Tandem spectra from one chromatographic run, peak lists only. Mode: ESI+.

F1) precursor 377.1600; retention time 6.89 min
81.0706 ... 37%
107.0859 ... 33%
119.0859 ... 31%
285.1490 ... 32%
299.1281 ... 31%
313.1436 ... 34%
331.1540 ... 31%
359.1486 ... 48%
359.1860 ... 49%
377.1582 ... 100%

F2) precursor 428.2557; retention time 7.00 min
315.1593 ... 37%
333.1700 ... 36%
347.1859 ... 35%
361.1647 ... 34%
375.1823 ... 51%
379.1372 ... 33%
379.1768 ... 32%
393.1529 ... 45%
393.1914 ... 59%
428.2575 ... 100%

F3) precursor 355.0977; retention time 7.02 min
81.0706 ... 80%
119.0859 ... 92%
123.0806 ... 70%
157.1012 ... 71%
161.0963 ... 74%
231.1377 ... 80%
259.1330 ... 70%
292.1623 ... 73%
320.1570 ... 99%
338.1676 ... 100%

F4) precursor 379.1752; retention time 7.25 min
95.0497 ... 54%
107.0860 ... 56%
157.1017 ... 57%
187.1123 ... 55%
255.1381 ... 57%
301.1439 ... 58%
315.1596 ... 56%
333.1705 ... 61%
361.1643 ... 69%
379.1729 ... 100%

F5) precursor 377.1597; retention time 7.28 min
81.0706 ... 80%
107.0496 ... 43%
109.0654 ... 48%
137.0599 ... 94%
203.0705 ... 51%
205.0859 ... 44%
331.1539 ... 62%
359.1486 ... 98%
359.1864 ... 53%
377.1579 ... 100%

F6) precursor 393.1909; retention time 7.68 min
81.0706 ... 85%
93.0704 ... 100%
95.0861 ... 83%
105.0704 ... 71%
107.0859 ... 74%
109.0652 ... 75%
145.1013 ... 76%
159.1171 ... 67%
315.1593 ... 78%
375.1801 ... 90%

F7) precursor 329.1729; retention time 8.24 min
81.0705 ... 11%
93.0705 ... 9%
105.0705 ... 9%
135.0809 ... 9%
145.1014 ... 9%
269.1537 ... 12%
283.1695 ... 15%
311.1641 ... 13%
311.1978 ... 9%
329.1740 ... 100%

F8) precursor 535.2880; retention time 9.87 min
81.0707 ... 9%
93.0705 ... 9%
95.0495 ... 9%
95.0861 ... 11%
104.1076 ... 10%
107.0860 ... 11%
109.1016 ... 8%
119.0859 ... 8%
145.1018 ... 8%
535.2869 ... 100%

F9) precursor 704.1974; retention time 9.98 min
86.0970 ... 17%
104.1074 ... 13%
125.0000 ... 8%
184.0734 ... 100%

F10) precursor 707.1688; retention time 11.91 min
91.0579 ... 17%
287.0072 ... 8%
300.0621 ... 8%
301.0597 ... 9%
357.0688 ... 13%
358.0691 ... 15%
361.0271 ... 8%
362.0280 ... 10%
432.0869 ... 8%
707.1699 ... 100%

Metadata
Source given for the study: environmental samples
MS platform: Q Exactive
Study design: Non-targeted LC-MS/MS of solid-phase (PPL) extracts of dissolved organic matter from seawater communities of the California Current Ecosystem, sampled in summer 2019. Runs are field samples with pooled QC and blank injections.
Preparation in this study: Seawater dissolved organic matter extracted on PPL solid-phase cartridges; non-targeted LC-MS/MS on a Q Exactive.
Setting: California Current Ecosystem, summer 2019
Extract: PPL solid-phase extraction
Material: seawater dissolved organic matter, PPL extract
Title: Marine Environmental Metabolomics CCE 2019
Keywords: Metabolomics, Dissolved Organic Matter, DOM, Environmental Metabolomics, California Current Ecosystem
